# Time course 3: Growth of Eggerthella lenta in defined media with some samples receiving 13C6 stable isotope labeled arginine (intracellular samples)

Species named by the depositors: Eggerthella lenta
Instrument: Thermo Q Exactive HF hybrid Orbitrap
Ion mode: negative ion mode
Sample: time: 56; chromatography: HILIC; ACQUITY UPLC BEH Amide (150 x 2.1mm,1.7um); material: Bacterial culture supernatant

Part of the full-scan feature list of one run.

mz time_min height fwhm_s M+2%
330.0524 7.71 5.6e4 4 -
222.1192 7.71 4.3e4 8 -
187.0725 7.71 2.1e4 10 -
128.0618 7.71 2.1e4 16 -
287.9563 7.71 2.0e4 8 -
283.9584 7.71 1.9e4 7 -
286.9576 7.71 1.9e4 8 -
212.9894 7.71 1.8e4 6 -
103.9204 7.71 1.7e4 5 -
188.0759 7.71 1.6e4 7 -
307.0001 7.71 1.6e4 5 -
130.0510 7.72 1.7e5 11 -
129.9758 7.72 1.3e5 3 -
114.0561 7.72 7.5e4 8 -
374.0424 7.72 3.7e4 3 -
445.1159 7.72 3.2e4 3 -
190.8885 7.72 3.1e4 10 -
181.0719 7.72 2.8e4 4 -
289.9569 7.72 2.8e4 7 -
328.0366 7.72 2.0e4 3 -
130.9365 7.72 2.0e4 15 -
447.1316 7.72 1.7e4 3 -
291.9593 7.72 1.4e4 7 -
184.0592 7.74 2.8e4 8 -
147.9470 7.74 1.6e4 17 -
478.8487 7.75 1.8e4 6 -
410.8623 7.75 1.7e4 15 -
400.9097 7.75 1.7e4 10 -
117.0558 7.75 1.5e4 14 -
401.9260 7.75 1.5e4 8 -
202.9348 7.75 1.4e4 4 -
146.9386 7.76 1.5e5 4 -
174.9263 7.76 1.2e5 34 -
394.8911 7.76 1.2e5 9 -
171.9319 7.76 5.3e4 32 -
175.9247 7.76 3.8e4 30 -
342.8734 7.76 2.5e4 10 -
333.9384 7.76 2.4e4 8 -
530.8664 7.76 1.8e4 14 -
142.9818 7.76 1.4e4 7 -
468.8973 7.76 1.4e4 9 -
320.8912 7.77 2.8e4 14 -
238.9320 7.77 2.0e4 10 -
265.9508 7.77 1.5e4 15 -
184.9160 7.78 6.5e4 27 -
132.8679 7.78 5.8e4 7 -
462.8788 7.78 2.9e4 9 -
396.8917 7.78 2.4e4 17 -
306.9195 7.78 2.1e4 16 -
136.8631 7.78 2.1e4 24 -
218.9637 7.78 1.8e4 9 -
264.9347 7.78 1.7e4 14 -
374.9069 7.78 1.7e4 9 -
146.0824 7.78 1.6e4 10 -
254.9268 7.78 1.6e4 24 -
322.9142 7.78 1.4e4 18 -
326.9037 7.80 9.2e4 26 -
105.9895 7.80 3.3e4 70 -
174.9297 7.80 1.9e4 17 -
128.0376 7.80 1.6e4 12 -
98.9069 7.80 1.4e4 9 -
144.9311 7.81 2.4e4 14 -
132.0303 7.81 2.2e4 40 -
104.9539 7.81 2.0e4 25 -
472.8345 7.81 1.7e4 19 -
118.0510 7.82 1.8e5 16 -
258.9161 7.82 8.1e4 26 -
197.9633 7.82 5.9e4 25 -
147.0299 7.82 2.3e4 17 -
384.8624 7.82 1.6e4 9 -
175.0183 7.83 1.7e5 4 4
102.9569 7.83 5.3e4 26 -
328.9041 7.83 2.8e4 24 -
144.9167 7.83 2.2e4 18 -
243.0059 7.83 2.0e4 4 -
196.9031 7.83 1.8e4 24 -
316.8749 7.83 1.4e4 19 -
259.9962 7.84 4.0e4 4 -
146.9387 7.87 2.0e5 8 -
116.9046 7.87 3.3e4 32 -
264.0153 7.87 1.6e4 19 -
101.9810 7.88 1.6e4 5 -
102.9488 7.90 3.7e4 27 -
224.9088 7.90 2.1e4 25 -
115.9287 7.90 1.5e4 31 -
233.1549 7.90 1.4e4 18 -
117.9192 7.91 1.5e5 20 -
130.0510 7.91 1.5e5 5 -
195.9059 7.91 6.2e4 27 -
119.9076 7.91 4.0e4 24 -
194.9243 7.91 2.8e4 25 -
192.9114 7.91 2.3e4 24 -
164.8976 7.91 1.9e4 14 -
163.8975 7.93 1.3e5 24 -
312.8365 7.93 6.1e4 23 -
115.9165 7.93 3.7e4 14 -
200.8590 7.93 3.1e4 17 -
191.9323 7.93 1.5e4 24 -
275.8799 7.94 1.6e4 22 -
199.9694 7.95 6.1e4 4 -
